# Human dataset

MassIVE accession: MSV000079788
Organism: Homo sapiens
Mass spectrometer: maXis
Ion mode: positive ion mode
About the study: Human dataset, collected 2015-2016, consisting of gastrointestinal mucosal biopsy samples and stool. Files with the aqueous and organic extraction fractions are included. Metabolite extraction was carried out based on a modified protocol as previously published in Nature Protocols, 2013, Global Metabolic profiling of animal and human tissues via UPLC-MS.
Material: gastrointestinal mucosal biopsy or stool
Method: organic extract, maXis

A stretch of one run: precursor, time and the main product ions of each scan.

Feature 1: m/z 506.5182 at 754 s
250.265 100, 251.268 29, 268.276 15, 264.280 13, 238.264 10, 269.283 5, 252.275 4, 236.248 4, 256.275 3

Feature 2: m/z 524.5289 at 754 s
250.265 100, 251.268 17, 268.276 16, 238.264 12, 264.282 9, 269.279 3

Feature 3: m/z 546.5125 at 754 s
546.512 100, 264.286 9, 184.082 8, 143.124 7, 442.842 7, 544.469 7, 154.097 7, 462.836 6, 153.109 6, 259.133 6, 281.113 6, 321.331 6, 530.506 6, 432.016 6

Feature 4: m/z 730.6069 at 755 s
184.082 100, 339.306 46, 392.307 16, 337.288 14, 340.309 13, 109.105 9, 185.085 9, 393.320 8, 307.311 7, 341.311 7, 589.581 6, 367.336 6, 590.588 6, 294.328 6

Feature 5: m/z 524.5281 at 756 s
250.265 100, 251.268 19, 268.276 17, 238.263 15, 264.281 9, 236.250 4, 269.277 4, 239.266 3, 506.516 3

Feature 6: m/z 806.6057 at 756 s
184.082 100, 146.988 27, 806.605 14, 623.530 12, 747.527 11, 624.536 6, 185.084 6, 601.548 5, 748.532 4

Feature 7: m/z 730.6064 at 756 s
184.082 100, 339.304 67, 337.287 24, 340.306 20, 310.321 14, 294.332 12, 392.305 11, 307.317 9, 367.337 9, 185.084 8, 265.263 8, 125.005 8, 135.121 7, 309.314 7

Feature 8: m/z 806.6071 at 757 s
184.082 100, 146.988 30, 806.607 16, 623.531 15, 747.529 12, 748.530 7, 185.084 7, 624.533 7, 602.547 3

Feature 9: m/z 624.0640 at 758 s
622.060 100, 540.032 14, 478.013 6, 558.044 4, 476.015 4, 456.012 3, 624.063 3

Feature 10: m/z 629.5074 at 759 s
317.224 100, 629.505 87, 373.253 29, 341.323 18, 342.324 15, 109.107 14, 147.127 13, 313.289 13, 293.225 12, 627.567 12, 151.116 11, 186.144 11, 318.229 11, 627.497 10

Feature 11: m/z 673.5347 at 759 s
673.541 100, 333.219 33, 389.254 25, 341.322 14, 393.922 14, 211.090 14, 264.289 12, 461.171 11, 121.069 11, 363.246 11, 271.315 10, 419.248 10, 456.394 10, 265.288 10

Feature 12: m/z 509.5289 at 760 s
282.293 100, 254.260 60, 283.293 27, 299.324 27, 507.351 24, 271.290 23, 226.227 17, 223.160 16, 168.128 15, 183.125 14, 400.821 14, 402.091 14, 143.055 13, 109.107 13

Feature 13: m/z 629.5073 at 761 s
629.504 100, 317.222 37, 373.256 32, 133.107 20, 313.289 17, 627.557 17, 374.254 13, 351.270 10, 473.319 9, 105.075 9, 192.153 9, 379.417 9, 266.306 8, 135.125 8

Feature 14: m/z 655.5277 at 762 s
655.529 100, 317.226 39, 653.511 13, 339.304 12, 373.254 10, 318.230 9, 375.268 9, 323.361 8, 373.307 6, 341.324 6, 457.008 6, 151.120 6, 265.277 6, 295.312 6

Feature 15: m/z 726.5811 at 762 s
363.307 100, 339.308 66, 364.281 45, 361.295 42, 119.090 41, 337.293 40, 184.084 31, 392.318 28, 279.283 24, 147.126 23, 687.466 22, 391.302 21, 587.571 20, 364.312 19

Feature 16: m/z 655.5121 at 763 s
655.513 100, 317.219 63, 373.249 15, 318.218 10, 339.300 9, 184.079 8, 277.229 8, 113.137 8, 237.239 7, 436.807 7, 177.137 7, 375.245 6, 504.615 6, 653.565 6

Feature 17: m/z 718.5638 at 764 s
184.079 100, 577.537 67, 578.539 38, 308.310 11, 185.081 11, 579.548 10, 282.289 9, 313.285 9, 109.102 8, 121.106 7, 247.267 6, 247.303 6, 265.263 5, 149.135 5

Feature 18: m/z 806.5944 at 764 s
184.079 100, 806.596 17, 747.517 10, 748.529 10, 146.985 10, 623.521 9, 601.544 8, 624.535 7, 602.540 6, 263.245 5, 147.010 5, 351.194 5, 267.204 5, 625.530 5

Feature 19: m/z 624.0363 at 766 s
622.031 100, 540.006 11, 477.990 6, 558.018 5, 393.969 4, 415.971 4, 475.994 3

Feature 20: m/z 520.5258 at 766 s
264.277 100, 265.281 27, 282.287 20, 252.275 13, 283.291 3

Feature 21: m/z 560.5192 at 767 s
560.519 100, 252.289 3, 328.215 3, 483.557 3, 309.171 2, 515.465 2, 375.243 2, 528.530 2, 287.207 2, 514.486 2, 138.141 2, 415.324 2, 296.241 2, 489.168 2

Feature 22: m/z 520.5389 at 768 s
264.282 100, 265.285 16, 282.293 16, 252.282 13, 283.297 3

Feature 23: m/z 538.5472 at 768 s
264.285 100, 265.286 46, 282.294 39, 252.282 27, 283.297 6, 520.535 5, 253.284 4, 264.814 4, 256.276 4, 266.289 4

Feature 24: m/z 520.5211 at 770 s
264.273 100, 265.276 19, 282.283 14, 252.272 12, 283.286 3

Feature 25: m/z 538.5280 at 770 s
264.275 100, 265.276 44, 282.284 38, 252.273 27, 283.287 7, 520.516 4, 253.275 4, 264.805 4, 236.240 4, 266.279 3, 256.267 3

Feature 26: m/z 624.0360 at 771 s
622.032 100, 540.008 18, 558.020 6, 477.989 6, 393.972 4, 475.995 4, 624.036 3, 413.978 3

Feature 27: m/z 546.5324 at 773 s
262.257 100, 264.274 39, 263.258 28, 280.264 20, 250.258 11, 281.110 8, 151.906 7, 280.737 6, 326.213 6, 285.300 6, 333.223 6, 236.237 6, 341.235 6, 282.279 5

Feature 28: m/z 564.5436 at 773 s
262.257 100, 263.260 20, 264.272 17, 280.267 15, 250.256 9, 546.530 5, 265.274 4, 282.281 3

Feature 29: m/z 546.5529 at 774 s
262.266 100, 264.281 56, 263.271 18, 282.294 16, 265.287 14, 280.278 14, 494.033 10, 252.279 10, 250.266 8, 283.304 7, 281.283 5, 95.094 5, 96.088 5, 202.985 4

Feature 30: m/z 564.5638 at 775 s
262.267 100, 264.282 74, 263.270 22, 280.278 18, 250.265 15, 265.286 14, 282.294 11, 252.280 10, 546.551 6, 281.283 4, 251.270 4

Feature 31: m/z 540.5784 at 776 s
284.317 100, 522.567 98, 264.290 62, 256.284 60, 266.305 54, 523.570 34, 285.321 18, 265.294 15, 282.301 12, 257.286 12, 504.551 12, 302.329 12, 252.287 12, 254.305 10

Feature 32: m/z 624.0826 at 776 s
622.081 100, 540.051 14, 558.062 5, 476.033 5, 478.027 5, 394.003 4, 456.023 4, 331.981 3

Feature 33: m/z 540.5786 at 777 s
522.566 100, 284.318 94, 266.305 65, 256.284 55, 523.570 34, 285.320 22, 302.329 14, 267.308 10, 504.554 10, 254.303 10, 264.290 10, 257.288 9, 524.572 5, 109.109 5

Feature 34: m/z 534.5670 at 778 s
264.289 100, 278.305 61, 280.285 59, 279.310 45, 266.307 37, 262.274 17, 504.553 13, 135.140 13, 296.322 12, 282.301 12, 522.564 12, 279.254 11, 519.541 11, 184.818 10

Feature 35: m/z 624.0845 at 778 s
622.079 100, 540.050 14, 558.060 6, 478.027 5, 456.023 4, 394.001 4, 624.083 3, 476.032 3

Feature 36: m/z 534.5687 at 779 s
278.306 100, 280.287 29, 264.288 28, 296.318 18, 282.300 14, 266.302 12, 279.312 12, 252.288 9, 281.288 8, 267.303 7, 531.423 7, 222.814 7, 224.074 6, 222.793 6

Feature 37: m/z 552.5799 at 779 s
278.307 100, 279.311 22, 296.319 16, 264.290 12, 266.306 12, 534.567 4, 265.292 4, 267.310 3, 282.303 3

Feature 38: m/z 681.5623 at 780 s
681.562 100, 341.234 38, 342.231 22, 397.266 20, 342.332 18, 141.140 11, 341.335 10, 617.573 10, 215.142 10, 261.248 9, 211.161 9, 265.193 9, 133.115 9, 184.097 9

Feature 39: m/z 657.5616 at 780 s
657.558 100, 317.237 45, 373.276 19, 118.082 10, 91.065 10, 159.122 9, 258.238 8, 380.246 8, 169.112 8, 283.226 8, 341.335 8, 99.088 8, 109.109 8, 181.105 7

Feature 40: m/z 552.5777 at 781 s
264.289 100, 278.306 81, 265.293 30, 250.272 19, 279.310 18, 282.301 17, 296.317 14, 252.289 13, 534.562 10, 266.302 10, 268.280 4, 253.288 4, 516.549 4, 256.284 4

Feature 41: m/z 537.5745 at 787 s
282.300 100, 283.302 24, 281.316 18, 299.327 17, 264.290 9, 537.576 6, 268.319 6, 300.329 5, 502.534 5, 284.310 4

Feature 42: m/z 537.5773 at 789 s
282.302 100, 299.330 19, 283.304 17, 281.318 13, 264.289 4, 537.577 3, 300.332 3

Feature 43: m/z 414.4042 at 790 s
414.403 100, 399.381 8, 201.013 8, 141.090 7, 279.258 7, 183.008 7, 67.929 6, 119.093 6, 212.134 6, 387.274 6, 262.267 6, 116.969 5, 232.158 5, 241.132 5

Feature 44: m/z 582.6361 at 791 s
282.301 100, 579.391 28, 299.327 27, 281.317 23, 283.303 21, 300.328 18, 310.336 14, 580.395 14, 326.327 13, 287.008 10, 384.723 10, 284.303 10, 255.274 9, 195.157 8

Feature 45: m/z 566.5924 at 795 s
264.288 100, 265.290 25, 282.299 18, 252.287 15, 236.254 11, 548.582 6, 283.303 5, 237.259 3, 284.316 3

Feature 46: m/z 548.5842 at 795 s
264.290 100, 282.301 19, 265.291 14, 236.259 11, 252.289 7, 548.581 5, 292.317 5, 100.123 4, 145.064 3, 292.888 3, 96.089 3, 237.260 3, 283.304 3

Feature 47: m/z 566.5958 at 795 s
264.290 100, 265.293 17, 282.302 15, 236.257 14, 252.288 12, 548.584 4, 283.307 3, 254.268 3

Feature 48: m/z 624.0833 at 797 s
622.081 100, 540.053 14, 394.004 8, 478.030 7, 558.062 5, 624.086 4, 476.034 4, 414.013 4, 331.982 3, 456.026 3, 416.012 3

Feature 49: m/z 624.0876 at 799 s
622.083 100, 540.053 15, 478.030 5, 394.005 4, 558.064 4, 414.012 4, 456.028 4, 476.034 4

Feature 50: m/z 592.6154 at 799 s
262.275 100, 263.276 31, 250.274 25, 280.287 16, 574.604 14, 264.284 9, 224.254 6, 265.296 5, 236.258 4, 544.576 4, 282.304 3, 281.290 3, 251.279 3, 556.595 3

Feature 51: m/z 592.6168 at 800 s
262.276 100, 280.288 24, 263.279 23, 264.291 18, 250.273 15, 574.605 14, 251.279 8, 254.270 8, 236.263 7, 109.111 6, 252.288 6, 282.304 6, 353.237 5, 73.058 5

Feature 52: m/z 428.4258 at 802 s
428.426 100, 413.394 8, 412.390 6, 191.957 5, 106.074 5, 226.232 5, 149.117 5, 184.086 4, 426.457 4, 271.178 4, 171.135 4, 360.865 4, 269.214 4, 324.176 4

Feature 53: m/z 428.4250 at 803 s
428.425 100, 314.208 10, 159.093 8, 179.164 7, 191.123 6, 212.128 6, 299.190 6, 148.129 6, 160.095 6, 412.481 5, 222.175 5, 179.063 5, 201.009 5, 425.316 5

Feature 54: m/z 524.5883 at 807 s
268.326 100, 256.289 23, 269.327 20, 506.577 19, 257.293 12, 507.578 12, 286.340 9, 270.184 8, 177.119 6, 266.042 6, 144.131 5, 229.047 5, 270.333 5, 266.104 5

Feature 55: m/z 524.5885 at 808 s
268.328 100, 269.327 36, 256.287 24, 506.575 22, 286.340 19, 190.183 12, 215.146 11, 159.150 11, 521.356 10, 89.119 9, 256.315 9, 297.319 9, 507.584 8, 524.592 8

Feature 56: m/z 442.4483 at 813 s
442.448 100, 151.128 9, 250.235 8, 199.091 7, 440.471 6, 105.082 6, 179.128 6, 147.135 6, 199.116 6, 246.217 6, 368.819 5, 306.367 5, 405.242 5, 193.128 5

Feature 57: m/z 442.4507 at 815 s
442.451 100, 288.263 6, 329.353 6, 440.394 5, 158.983 5, 427.435 5, 244.192 5, 344.745 5, 247.218 4, 420.255 4, 118.095 4, 337.757 4, 426.407 4, 259.212 4

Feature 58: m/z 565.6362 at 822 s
310.351 100, 282.314 65, 309.363 29, 311.355 26, 281.331 26, 327.379 22, 283.321 21, 328.380 20, 299.345 20, 282.283 15, 284.313 13, 300.368 12, 385.296 12, 285.320 11

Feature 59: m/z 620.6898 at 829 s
540.083 100, 478.059 44, 558.103 41, 263.293 35, 236.271 34, 394.030 34, 476.073 33, 350.014 27, 352.998 26, 334.004 26, 354.006 21, 245.977 21, 262.292 20, 416.031 19

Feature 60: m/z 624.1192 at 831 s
622.116 100, 540.077 21, 478.060 7, 476.066 7, 456.054 6, 414.036 5, 290.966 5, 247.968 5, 558.092 4, 416.034 4, 622.199 4, 479.064 4, 264.306 4, 263.288 4

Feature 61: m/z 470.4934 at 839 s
470.495 100, 428.134 7, 456.348 6, 468.664 6, 241.296 6, 445.256 6, 416.069 6, 400.374 6, 338.229 6, 246.215 5, 423.335 5, 187.098 5, 367.312 5, 174.114 5

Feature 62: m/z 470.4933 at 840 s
470.494 100, 187.152 6, 244.194 5, 344.874 5, 292.326 4, 467.322 4, 177.032 4, 455.469 4, 191.031 4, 113.107 4, 246.214 4, 427.393 4, 395.401 4, 172.134 3

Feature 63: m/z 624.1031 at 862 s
622.098 100, 558.076 13, 540.070 12, 456.040 9, 478.040 7, 269.963 5, 124.007 5, 559.084 5, 416.018 5, 311.992 5, 414.022 5, 476.172 4, 352.983 4, 248.958 4

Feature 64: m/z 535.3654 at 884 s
535.367 100, 140.053 13, 183.117 11, 249.128 9, 436.234 9, 493.541 9, 293.153 9, 533.392 7, 199.124 7, 487.396 7, 229.151 6, 532.421 6, 228.120 6, 299.315 6

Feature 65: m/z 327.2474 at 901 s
327.247 100, 238.886 23, 215.902 17, 233.912 15, 325.232 15, 235.908 14, 59.914 11, 127.076 11, 115.967 10, 165.111 10, 232.897 10, 257.280 10, 212.892 10, 170.984 10

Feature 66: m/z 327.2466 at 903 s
327.246 100, 325.235 18, 230.876 16, 118.974 15, 263.899 14, 285.156 13, 212.900 11, 215.905 11, 221.229 11, 116.058 11, 95.087 11, 118.059 11, 124.971 11, 106.882 10

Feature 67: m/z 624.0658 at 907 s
622.055 100, 540.034 18, 478.017 9, 624.062 7, 476.009 7, 558.037 7, 393.991 7, 415.989 6, 622.141 6, 456.023 6, 289.964 6, 559.042 6, 542.032 5, 311.038 5

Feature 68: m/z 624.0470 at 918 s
622.044 100, 540.016 16, 478.003 11, 331.962 9, 476.004 7, 287.959 7, 413.989 7, 208.963 6, 455.999 6, 267.946 5, 433.993 5, 311.959 4, 186.971 4, 558.028 4

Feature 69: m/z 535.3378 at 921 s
535.334 100, 215.130 12, 186.916 12, 470.287 12, 394.926 10, 99.122 10, 282.290 9, 532.422 9, 388.063 9, 149.098 9, 286.269 8, 513.450 8, 367.205 8, 360.230 8

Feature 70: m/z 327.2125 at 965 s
327.213 100, 158.958 19, 215.879 15, 253.903 14, 243.874 14, 325.189 13, 222.853 13, 192.858 13, 312.363 13, 98.978 11, 120.070 10, 325.162 10, 243.276 10, 235.883 10

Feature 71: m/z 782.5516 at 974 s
146.978 100, 782.553 70, 599.489 53, 723.479 47, 577.507 35, 184.070 24, 600.492 23, 724.482 20, 578.508 14, 601.495 8, 441.231 7, 725.484 6, 467.243 5, 147.982 4

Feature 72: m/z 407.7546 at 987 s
163.014 100, 337.182 83, 355.192 74, 184.073 64, 181.024 51, 335.165 50, 336.174 38, 124.998 35, 353.174 34, 333.148 28, 264.266 26, 189.007 25, 214.935 23, 237.058 22

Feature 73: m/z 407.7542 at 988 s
335.165 100, 184.073 89, 355.191 77, 163.016 73, 337.182 69, 309.151 47, 124.999 44, 256.002 37, 338.184 34, 264.266 29, 311.167 28, 181.026 27, 214.945 26, 353.174 25

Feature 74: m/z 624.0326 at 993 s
622.029 100, 540.004 13, 477.989 6, 558.015 5, 475.991 4, 393.970 4, 455.985 4, 624.033 3

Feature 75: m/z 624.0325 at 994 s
622.028 100, 540.005 12, 477.988 7, 558.014 5, 393.970 3

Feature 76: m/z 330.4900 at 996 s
190.872 100, 172.861 56, 202.871 34, 174.899 30, 218.871 29, 200.866 23, 226.897 21, 208.878 19, 254.884 16, 282.884 16, 131.084 15, 201.864 15, 165.115 13, 176.858 13

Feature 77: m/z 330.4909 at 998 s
190.871 100, 208.883 52, 218.862 45, 226.898 30, 246.862 24, 172.860 23, 237.904 23, 200.865 19, 192.904 19, 202.871 18, 219.895 17, 201.863 14, 244.915 14, 196.878 13

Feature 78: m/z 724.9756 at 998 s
701.958 100, 703.959 41, 681.957 39, 683.938 32, 724.966 29, 711.942 26, 582.013 24, 312.048 19, 539.998 17, 602.024 17, 685.950 17, 599.540 17, 163.113 16, 622.023 15

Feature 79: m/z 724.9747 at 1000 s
701.962 100, 703.952 38, 683.948 28, 622.026 24, 711.951 19, 110.070 17, 582.021 16, 230.887 16, 685.937 15, 374.199 14, 713.960 14, 705.985 13, 235.083 12, 602.011 12

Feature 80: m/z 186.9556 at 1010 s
100.931 100, 97.967 60, 118.941 53, 145.927 34, 135.943 23, 149.067 21, 117.934 21, 90.948 20, 128.940 19, 97.990 19, 159.967 18, 112.954 17, 100.953 16, 161.909 14
